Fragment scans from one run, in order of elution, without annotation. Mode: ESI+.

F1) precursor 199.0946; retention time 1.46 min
199.092: 9999 | 189.079: 2088 | 183.141: 1918 | 183.102: 2671 | 181.086: 2431 | 171.090: 2123 | 170.062: 2329 | 156.967: 2020 | 154.057: 1986 | 140.048: 3596 | 138.103: 1952 | 136.092: 2088 | 135.081: 2020 | 120.011: 2295 | 117.936: 1952 | 117.074: 2466 | 109.023: 2500 | 99.042: 2054

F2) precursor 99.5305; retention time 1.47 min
100.012: 6166 | 99.513: 5165 | 99.080: 9999 | 99.050: 4167

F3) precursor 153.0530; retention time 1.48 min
153.053: 9999 | 150.051: 2491 | 138.064: 1672 | 137.094: 1993 | 135.108: 2527 | 134.059: 3274 | 129.020: 1886 | 123.077: 2348 | 122.067: 2206 | 112.967: 1743 | 112.075: 1850 | 111.083: 1637 | 108.077: 1566 | 97.988: 1531 | 97.071: 2668 | 95.047: 2384 | 93.035: 2242 | 89.055: 1815

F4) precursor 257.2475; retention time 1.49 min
257.245: 9999 | 241.110: 4343 | 240.150: 5131 | 239.156: 4406 | 231.154: 4277 | 228.138: 4277 | 196.050: 4211 | 189.008: 5195 | 186.068: 4211 | 176.946: 4538 | 169.089: 4736 | 157.082: 4670 | 153.069: 4211 | 152.153: 5131 | 126.043: 4343 | 123.081: 6645 | 111.084: 5590 | 101.068: 5722

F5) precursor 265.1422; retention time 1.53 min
265.144: 9999 | 235.066: 2995 | 234.013: 2995 | 231.142: 3672 | 230.106: 3767 | 221.012: 3479 | 209.121: 4782 | 208.108: 2995 | 196.081: 3237 | 183.098: 3962 | 176.072: 3913 | 164.077: 2898 | 153.054: 5507 | 149.040: 3767 | 141.089: 3091 | 125.057: 3139 | 99.081: 3139 | 97.060: 2995

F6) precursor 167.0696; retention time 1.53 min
167.070: 9999 | 165.044: 4592 | 164.998: 2907 | 164.962: 3371 | 149.963: 3139 | 149.093: 3198 | 149.045: 3488 | 141.056: 3198 | 133.069: 3720 | 129.025: 2907 | 125.993: 4477 | 125.056: 7558 | 123.077: 3257 | 111.080: 3547 | 109.065: 3603 | 107.087: 3430 | 97.998: 3662 | 84.958: 5463

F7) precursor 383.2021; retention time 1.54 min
381.189: 8153 | 303.145: 6503 | 271.085: 8739 | 252.074: 5727 | 249.042: 5341 | 245.067: 5434 | 226.073: 5532 | 225.107: 8642 | 223.092: 8642 | 210.083: 5532 | 209.109: 6894 | 203.049: 8544 | 201.031: 5434 | 195.097: 7182 | 184.107: 6118 | 183.099: 9999 | 164.970: 5922 | 114.060: 5532

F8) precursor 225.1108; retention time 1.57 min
225.109: 9999 | 212.000: 3469 | 209.152: 4414 | 208.042: 2973 | 202.100: 3017 | 197.048: 3064 | 195.073: 2837 | 189.132: 4729 | 184.968: 3017 | 181.085: 3379 | 181.054: 3242 | 179.148: 3379 | 178.053: 2612 | 176.056: 2658 | 164.967: 3064 | 153.069: 2793 | 137.061: 2658 | 127.108: 2612

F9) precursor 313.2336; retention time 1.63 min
313.235: 9999 | 299.074: 2624 | 277.144: 2971 | 274.078: 2624 | 230.900: 2773 | 226.137: 3515 | 206.085: 3266 | 187.045: 3117 | 185.082: 2822 | 183.101: 8119 | 181.084: 4899 | 177.126: 2673 | 165.062: 3069 | 157.088: 6782 | 155.105: 2673 | 127.110: 2624 | 127.074: 2524 | 97.972: 3266

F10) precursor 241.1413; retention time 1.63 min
241.139: 5788 | 239.064: 5391 | 233.074: 6471 | 225.139: 6080 | 225.073: 5881 | 223.041: 9999 | 222.140: 5490 | 215.050: 5589 | 207.137: 6763 | 201.200: 5391 | 200.093: 5788 | 183.100: 6669 | 183.085: 6669 | 182.084: 5490 | 163.149: 5391 | 139.112: 5490 | 109.098: 5099 | 84.960: 9514

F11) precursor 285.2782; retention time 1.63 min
285.279: 9159 | 277.138: 8525 | 268.030: 9159 | 253.122: 6840 | 249.080: 6630 | 249.045: 7685 | 247.141: 6630 | 243.232: 9999 | 220.111: 7050 | 216.964: 8632 | 205.084: 6528 | 180.094: 8315 | 179.033: 6528 | 155.112: 7685 | 146.960: 7685 | 139.984: 6420 | 112.048: 6420 | 101.060: 6738

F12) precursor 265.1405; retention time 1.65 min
265.141: 9999 | 249.039: 2451 | 235.134: 2253 | 223.131: 2292 | 223.047: 2451 | 209.119: 2253 | 205.036: 2253 | 202.052: 2846 | 180.091: 2925 | 177.950: 2372 | 169.120: 2688 | 151.039: 2490 | 149.137: 3122 | 141.046: 2529 | 134.091: 2610 | 123.079: 2331 | 107.048: 2331 | 99.044: 2292

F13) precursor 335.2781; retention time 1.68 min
335.278: 9999 | 290.195: 5455 | 289.100: 5726 | 250.135: 6365 | 239.039: 5091 | 223.102: 5363 | 223.065: 5910 | 203.062: 4908 | 201.079: 6548 | 195.113: 5274 | 188.967: 4636 | 182.036: 5274 | 181.083: 8545 | 177.111: 5274 | 165.059: 7180 | 156.137: 5000 | 85.063: 5274 | 81.068: 8728

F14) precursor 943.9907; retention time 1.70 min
943.997: 9999 | 851.642: 1750 | 734.079: 1714 | 723.057: 2500 | 703.619: 2357 | 661.578: 2285 | 659.197: 1535 | 652.030: 2285 | 635.606: 1714 | 624.652: 1643 | 623.595: 1643 | 614.011: 1608 | 542.610: 1999 | 499.966: 1714 | 403.984: 1714 | 383.060: 2071 | 380.892: 1643 | 337.087: 1678

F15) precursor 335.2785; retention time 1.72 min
333.201: 9999 | 267.028: 4631 | 261.103: 4558 | 261.055: 4265 | 235.005: 4558 | 219.004: 4265 | 215.062: 4118 | 203.062: 5366 | 195.128: 5439 | 193.158: 4118 | 183.140: 5219 | 178.048: 4043 | 157.090: 5737 | 151.093: 4043 | 143.110: 5000 | 133.093: 6762 | 112.084: 4411 | 95.084: 5000

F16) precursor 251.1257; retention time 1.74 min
251.125: 9999 | 235.137: 5034 | 233.010: 4531 | 229.022: 4892 | 224.097: 5898 | 220.112: 4892 | 214.121: 4963 | 206.041: 4819 | 182.076: 4748 | 175.092: 4604 | 173.114: 4316 | 139.037: 5107 | 137.096: 4245 | 137.063: 4460 | 133.103: 5107 | 125.097: 4675 | 109.098: 5034 | 99.083: 5541

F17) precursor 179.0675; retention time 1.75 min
179.069: 9999 | 171.080: 3708 | 168.038: 4370 | 163.137: 2185 | 161.069: 3310 | 161.046: 2715 | 152.050: 3178 | 148.958: 3444 | 144.070: 3444 | 143.106: 3840 | 141.954: 2450 | 137.133: 2517 | 136.044: 4040 | 133.101: 3444 | 132.002: 3310 | 126.099: 2517 | 91.051: 4304 | 85.065: 4040

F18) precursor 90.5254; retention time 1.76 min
90.526: 5371 | 88.023: 8583 | 79.016: 9999

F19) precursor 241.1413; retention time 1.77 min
224.106: 5479 | 223.134: 6153 | 207.174: 6924 | 207.099: 5190 | 205.121: 8363 | 183.145: 5384 | 183.101: 9999 | 179.071: 5289 | 176.074: 5574 | 168.017: 5673 | 167.052: 7404 | 165.087: 6537 | 163.104: 6153 | 163.033: 6248 | 137.096: 6248 | 123.114: 6057 | 120.096: 6248 | 97.105: 5673

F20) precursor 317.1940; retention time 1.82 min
313.100: 5346 | 297.117: 4262 | 264.992: 4030 | 256.103: 6122 | 245.164: 5815 | 243.043: 6513 | 241.177: 4882 | 234.001: 4572 | 231.006: 4497 | 229.103: 5424 | 205.130: 4340 | 183.099: 8139 | 173.049: 4650 | 157.087: 9999 | 156.962: 4882 | 151.154: 5273 | 151.095: 4187 | 140.085: 4340

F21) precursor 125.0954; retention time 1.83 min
125.097: 9999 | 122.067: 2203 | 121.039: 2169 | 108.089: 1526 | 107.086: 2033 | 97.093: 2102 | 97.067: 1694 | 93.034: 1966 | 84.962: 678 | 81.072: 2135

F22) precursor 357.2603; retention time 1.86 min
357.260: 9999 | 355.281: 3051 | 355.179: 2169 | 321.225: 2289 | 309.022: 2571 | 272.008: 2208 | 253.058: 2529 | 243.998: 2208 | 225.114: 2369 | 225.035: 2450 | 220.005: 2409 | 209.095: 2369 | 197.079: 2610 | 183.100: 6747 | 181.018: 2248 | 161.048: 2690 | 157.080: 3574 | 130.095: 2248

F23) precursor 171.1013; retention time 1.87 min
171.104: 9999 | 162.112: 3418 | 160.044: 3247 | 153.092: 4743 | 153.055: 2693 | 153.035: 2905 | 150.071: 2693 | 147.066: 3589 | 142.059: 2905 | 140.035: 2734 | 135.080: 4743 | 125.099: 2905 | 109.034: 2734 | 107.083: 2734 | 101.023: 2949 | 99.043: 5981 | 91.053: 2693 | 85.063: 2649

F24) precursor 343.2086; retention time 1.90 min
335.388: 579 | 315.031: 560 | 305.135: 579 | 225.110: 638 | 223.012: 638 | 221.136: 570 | 217.081: 1247 | 209.090: 756 | 195.094: 589 | 191.094: 874 | 185.106: 638 | 184.101: 1080 | 184.069: 638 | 183.099: 9999 | 182.086: 668 | 181.048: 1159 | 157.085: 668 | 155.112: 629

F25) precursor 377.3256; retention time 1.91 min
355.197: 9999 | 354.203: 3476 | 354.022: 3779 | 331.211: 3415 | 313.090: 3659 | 284.098: 4389 | 237.071: 4633 | 221.086: 5366 | 217.049: 4572 | 214.084: 3598 | 205.090: 6342 | 197.087: 3659 | 195.120: 5668 | 184.111: 3659 | 183.100: 6098 | 177.052: 3354 | 127.077: 3779 | 97.083: 3962

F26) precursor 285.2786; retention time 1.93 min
285.283: 9999 | 250.142: 5449 | 243.231: 5610 | 228.084: 6259 | 206.068: 5854 | 193.083: 6908 | 187.119: 5854 | 181.053: 6342 | 171.082: 6664 | 169.086: 5122 | 165.044: 4958 | 161.011: 5283 | 138.026: 5854 | 136.116: 5527 | 116.073: 6664 | 109.021: 5693 | 95.090: 6908 | 89.062: 5449

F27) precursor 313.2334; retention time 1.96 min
313.235: 9999 | 295.072: 1739 | 237.147: 1681 | 228.084: 3825 | 212.968: 1971 | 211.061: 2087 | 183.098: 1651 | 181.088: 2174 | 171.054: 1797 | 157.086: 1681 | 150.032: 1681 | 149.018: 1565 | 137.057: 1826 | 133.021: 1739 | 114.094: 1826 | 111.079: 1797 | 98.975: 1651 | 83.085: 1855

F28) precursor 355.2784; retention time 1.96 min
355.279: 4382 | 353.204: 2885 | 337.182: 2885 | 319.269: 2783 | 281.080: 3247 | 248.105: 2885 | 237.107: 2578 | 209.147: 2732 | 203.956: 2680 | 199.062: 2834 | 195.066: 2783 | 185.077: 3454 | 184.101: 3247 | 183.101: 9999 | 181.085: 2885 | 180.099: 2629 | 152.060: 4174 | 151.076: 2578

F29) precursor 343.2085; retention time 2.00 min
329.022: 417 | 327.243: 445 | 285.191: 403 | 245.105: 410 | 236.101: 513 | 231.051: 445 | 223.092: 431 | 211.112: 451 | 211.029: 506 | 205.101: 410 | 199.062: 410 | 185.103: 451 | 184.102: 1122 | 184.072: 445 | 183.099: 9999 | 182.087: 1019 | 181.082: 403 | 149.096: 451

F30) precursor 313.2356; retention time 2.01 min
313.234: 9999 | 309.082: 2795 | 295.201: 2558 | 293.228: 3425 | 293.215: 2834 | 227.041: 2401 | 215.182: 2204 | 210.074: 2204 | 199.099: 2756 | 199.020: 2441 | 198.065: 2204 | 191.072: 3266 | 183.100: 2362 | 183.072: 2480 | 181.086: 2204 | 155.893: 2165 | 128.152: 2717 | 107.089: 2362

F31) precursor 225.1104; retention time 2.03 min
225.108: 9999 | 207.137: 4701 | 199.071: 3014 | 195.088: 2692 | 185.085: 2602 | 183.118: 2922 | 180.085: 3560 | 179.140: 2922 | 167.070: 2784 | 147.102: 2738 | 145.098: 4428 | 138.976: 2968 | 137.097: 3833 | 127.115: 3287 | 121.095: 3333 | 114.943: 2738 | 97.968: 2876 | 97.079: 2556

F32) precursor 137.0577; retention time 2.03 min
137.059: 9999 | 122.034: 4228 | 79.081: 537 | 79.049: 3154

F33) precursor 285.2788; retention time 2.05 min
285.275: 9999 | 269.137: 2600 | 244.029: 2839 | 243.120: 2199 | 239.085: 2400 | 225.110: 2519 | 225.074: 2359 | 212.072: 2800 | 207.096: 2600 | 186.092: 2600 | 183.150: 2320 | 176.032: 2359 | 167.106: 2519 | 127.038: 2561 | 116.093: 2639 | 101.056: 2719 | 93.071: 2639 | 89.056: 2199

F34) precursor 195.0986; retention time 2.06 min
195.100: 9999 | 177.989: 1921 | 177.115: 2157 | 177.090: 1882 | 176.074: 2313 | 176.051: 2274 | 171.077: 2783 | 163.068: 2431 | 163.033: 2157 | 156.957: 2981 | 151.115: 1999 | 150.085: 2274 | 148.037: 2942 | 133.099: 2549 | 129.945: 2040 | 109.102: 2666 | 95.047: 3020 | 82.027: 2470

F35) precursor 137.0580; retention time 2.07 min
137.058: 8202 | 130.095: 625 | 124.036: 5000 | 119.085: 9999 | 119.046: 4062 | 88.022: 7031 | 80.047: 3750

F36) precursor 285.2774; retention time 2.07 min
285.277: 9999 | 265.170: 3659 | 243.253: 3537 | 225.110: 3901 | 217.081: 3901 | 210.080: 3659 | 206.071: 3901 | 205.087: 3659 | 205.008: 3840 | 197.998: 3659 | 172.090: 3537 | 153.113: 4633 | 153.086: 3598 | 152.055: 4328 | 139.075: 3720 | 138.101: 3962 | 133.087: 3659 | 114.101: 4084

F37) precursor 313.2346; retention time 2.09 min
313.234: 9999 | 297.025: 3930 | 293.210: 2607 | 276.198: 2693 | 271.261: 3120 | 256.262: 2522 | 249.092: 3076 | 216.034: 2649 | 211.176: 3418 | 206.982: 2734 | 183.100: 5942 | 169.070: 2820 | 169.048: 5341 | 164.075: 3632 | 157.067: 2649 | 152.070: 2949 | 127.108: 2693 | 91.053: 2990

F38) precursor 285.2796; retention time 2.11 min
285.279: 9999 | 263.054: 5502 | 249.114: 7245 | 248.252: 6327 | 244.057: 5322 | 243.228: 5414 | 221.122: 5595 | 181.125: 5595 | 168.115: 6147 | 167.140: 5136 | 166.084: 6240 | 161.142: 5781 | 159.139: 5869 | 127.115: 6699 | 127.081: 5136 | 111.115: 6699 | 109.067: 7983 | 95.051: 6054

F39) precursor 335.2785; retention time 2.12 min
333.202: 6143 | 290.009: 8074 | 279.117: 7471 | 273.075: 8074 | 271.104: 6867 | 265.079: 7591 | 222.113: 7109 | 212.107: 7833 | 207.045: 6626 | 195.119: 8671 | 178.082: 8551 | 177.107: 7471 | 170.054: 7712 | 168.072: 7471 | 168.017: 6867 | 167.069: 6867 | 138.059: 6022 | 133.089: 9999

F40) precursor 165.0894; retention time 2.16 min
165.090: 9571 | 152.038: 5855 | 149.059: 7856 | 148.112: 9999 | 148.071: 8711 | 143.101: 9856 | 137.094: 7998 | 137.061: 4572 | 132.975: 8141 | 125.981: 5427 | 124.087: 8283 | 123.077: 5997 | 119.031: 4284 | 115.045: 5000 | 111.080: 7143 | 98.975: 7856 | 84.959: 9999

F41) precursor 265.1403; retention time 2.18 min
265.140: 9999 | 249.152: 2539 | 241.066: 2008 | 235.088: 2008 | 233.077: 2878 | 225.011: 2539 | 221.113: 2917 | 217.087: 2197 | 185.090: 2084 | 178.127: 2311 | 172.095: 3181 | 171.082: 2614 | 165.003: 2273 | 159.084: 2462 | 147.043: 2273 | 137.147: 2084 | 132.091: 2311 | 105.072: 1970

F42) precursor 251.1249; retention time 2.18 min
251.127: 9999 | 222.116: 2666 | 211.060: 2510 | 210.085: 2783 | 209.075: 2274 | 205.127: 2470 | 201.039: 2549 | 199.074: 2666 | 197.056: 2549 | 155.102: 2627 | 153.086: 2313 | 153.032: 2666 | 139.115: 2863 | 135.044: 2470 | 133.089: 2353 | 115.075: 2981 | 114.086: 2705 | 111.084: 2942

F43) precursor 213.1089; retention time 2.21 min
213.107: 8131 | 211.049: 9122 | 202.052: 7911 | 195.110: 9999 | 181.034: 7140 | 179.126: 6263 | 167.069: 6263 | 162.064: 6153 | 159.084: 7688 | 153.057: 6811 | 151.042: 6811 | 137.094: 6701 | 134.100: 6592 | 133.066: 8017 | 133.046: 6921 | 111.046: 6153 | 99.046: 7469 | 81.070: 6811

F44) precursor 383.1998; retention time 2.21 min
373.663: 4592 | 367.079: 3662 | 328.186: 4301 | 314.209: 5346 | 277.154: 4011 | 261.036: 3603 | 250.119: 3952 | 241.149: 4419 | 225.111: 9125 | 224.102: 3896 | 223.094: 5639 | 217.081: 3371 | 211.093: 3720 | 186.038: 3371 | 183.127: 3603 | 183.098: 9999 | 181.082: 5756 | 151.078: 3896

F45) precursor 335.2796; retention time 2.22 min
335.281: 9999 | 294.062: 4580 | 260.016: 5190 | 248.133: 4960 | 222.086: 5190 | 215.062: 4274 | 212.078: 6108 | 199.071: 8627 | 195.123: 5571 | 195.069: 4504 | 189.076: 4426 | 183.105: 4426 | 177.049: 4199 | 167.070: 7558 | 163.081: 5727 | 141.091: 6108 | 107.069: 4733 | 97.101: 5497

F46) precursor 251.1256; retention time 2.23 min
251.127: 9999 | 239.061: 1926 | 229.139: 2027 | 222.092: 2162 | 215.042: 1858 | 201.081: 2602 | 193.058: 2398 | 183.099: 1959 | 177.197: 2297 | 164.111: 1858 | 149.130: 1926 | 141.075: 2196 | 131.001: 2129 | 126.057: 2263 | 126.041: 1926 | 125.092: 2331 | 121.067: 1959 | 83.085: 1959

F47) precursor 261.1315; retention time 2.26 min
261.132: 9999 | 229.079: 1177 | 222.039: 1066 | 221.027: 1028 | 215.065: 1028 | 209.148: 1121 | 208.062: 1345 | 199.092: 1140 | 190.965: 1121 | 187.081: 1327 | 186.117: 1308 | 183.134: 1103 | 183.056: 1103 | 180.142: 1626 | 158.023: 1084 | 143.105: 1401 | 113.024: 1047 | 111.082: 1066

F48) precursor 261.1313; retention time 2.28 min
261.132: 9999 | 243.210: 859 | 243.154: 802 | 243.064: 802 | 236.991: 874 | 227.169: 802 | 209.118: 802 | 203.099: 874 | 191.055: 817 | 188.085: 1060 | 143.108: 859 | 126.055: 788 | 125.032: 817 | 121.023: 831 | 112.090: 774 | 99.018: 1031 | 95.051: 817 | 75.053: 759

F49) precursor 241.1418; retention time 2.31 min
241.143: 9999 | 225.128: 3664 | 223.130: 2805 | 223.041: 2761 | 221.080: 3664 | 201.121: 2986 | 183.013: 3440 | 181.080: 2671 | 181.058: 2715 | 173.036: 2761 | 165.088: 2805 | 159.102: 2942 | 158.083: 2624 | 143.106: 2851 | 141.089: 2715 | 106.030: 3032 | 104.076: 2624 | 99.042: 3711

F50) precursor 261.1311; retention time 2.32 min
261.130: 9999 | 251.079: 843 | 229.209: 765 | 229.094: 817 | 225.151: 830 | 225.118: 1180 | 225.041: 765 | 196.092: 752 | 178.082: 843 | 169.093: 843 | 165.126: 869 | 164.062: 895 | 155.075: 752 | 147.991: 830 | 143.108: 830 | 141.061: 778 | 131.083: 843 | 125.097: 1167

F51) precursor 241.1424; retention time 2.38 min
241.143: 9999 | 225.147: 8041 | 223.147: 5136 | 215.042: 4729 | 206.119: 4055 | 205.130: 4323 | 199.104: 4257 | 195.141: 6284 | 184.103: 4865 | 183.103: 4797 | 181.083: 7431 | 179.070: 4189 | 155.067: 4055 | 125.094: 4323 | 124.089: 4189 | 114.092: 4460 | 111.044: 4323 | 93.069: 7162

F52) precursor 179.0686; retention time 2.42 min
179.066: 9999 | 169.045: 4709 | 166.077: 3291 | 163.076: 3935 | 161.052: 3291 | 160.074: 3484 | 147.046: 3354 | 144.066: 4128 | 137.056: 3032 | 133.099: 3354 | 129.023: 2193 | 111.080: 2644 | 91.054: 4838

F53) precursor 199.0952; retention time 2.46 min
199.095: 9804 | 188.091: 4257 | 183.101: 6064 | 181.086: 9999 | 179.084: 4257 | 155.104: 4323 | 155.069: 5742 | 141.011: 4323 | 140.048: 6967 | 137.101: 6000 | 136.025: 4065 | 123.040: 5742 | 112.038: 6386 | 111.086: 4450 | 99.043: 6064 | 98.024: 4065 | 87.049: 5224 | 81.944: 4128

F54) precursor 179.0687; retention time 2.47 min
179.068: 9999 | 174.073: 2009 | 163.079: 5693 | 160.077: 2727 | 149.067: 3061 | 147.044: 3684 | 146.041: 2776 | 143.127: 2632 | 139.077: 3110 | 137.060: 4401 | 123.079: 2009 | 123.044: 2678 | 121.100: 3349 | 119.048: 2871 | 111.080: 2392 | 108.911: 2106 | 97.100: 3493 | 95.088: 3589

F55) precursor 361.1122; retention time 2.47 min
359.183: 2202 | 342.198: 2383 | 341.084: 2346 | 244.085: 2527 | 224.076: 2815 | 205.047: 2311 | 199.064: 9999 | 187.062: 2130 | 185.084: 2600 | 181.091: 2130 | 181.051: 7978 | 171.098: 2527 | 168.077: 3862 | 167.068: 6318 | 147.042: 2274 | 140.050: 2202 | 113.094: 2491 | 91.051: 2202

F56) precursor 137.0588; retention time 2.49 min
137.059: 9999 | 127.077: 1146 | 121.061: 1166 | 115.047: 1522 | 109.098: 850 | 94.063: 1305 | 88.026: 1305

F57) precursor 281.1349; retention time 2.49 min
224.073: 5556 | 209.078: 5471 | 203.082: 5471 | 196.117: 5640 | 193.086: 5386 | 177.113: 7520 | 165.059: 5386 | 145.050: 6922 | 143.110: 6069 | 137.131: 5900 | 133.086: 9999 | 123.121: 7351 | 113.098: 6069 | 112.088: 5725 | 109.102: 6239 | 97.065: 6154 | 95.086: 7007 | 87.045: 5471

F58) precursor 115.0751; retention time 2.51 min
115.074: 9999 | 97.064: 3095 | 89.087: 1921

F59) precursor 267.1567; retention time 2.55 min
267.156: 9999 | 249.146: 1827 | 223.151: 896 | 215.080: 944 | 207.100: 1026 | 189.125: 1179 | 153.056: 837 | 153.030: 778 | 147.057: 873 | 142.970: 814 | 139.040: 814 | 129.108: 790 | 121.098: 743 | 116.078: 767 | 109.109: 767 | 99.043: 1203 | 97.103: 755 | 85.105: 849

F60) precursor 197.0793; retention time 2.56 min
197.081: 9999 | 189.087: 1016 | 181.122: 1016 | 179.109: 1169 | 179.067: 1016 | 169.058: 1130 | 153.089: 1034 | 151.113: 1302 | 151.069: 1169 | 147.049: 1379 | 146.048: 1130 | 141.053: 1053 | 140.078: 1417 | 125.094: 1130 | 125.062: 1437 | 123.081: 1417 | 108.087: 1169 | 82.024: 1265

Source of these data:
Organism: Homo sapiens
Acquired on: maXis
Material: house wall surface swab
Study: Amazon urbanization skin and environmental samples
Keywords: Amazon, skin, environment, urbanization
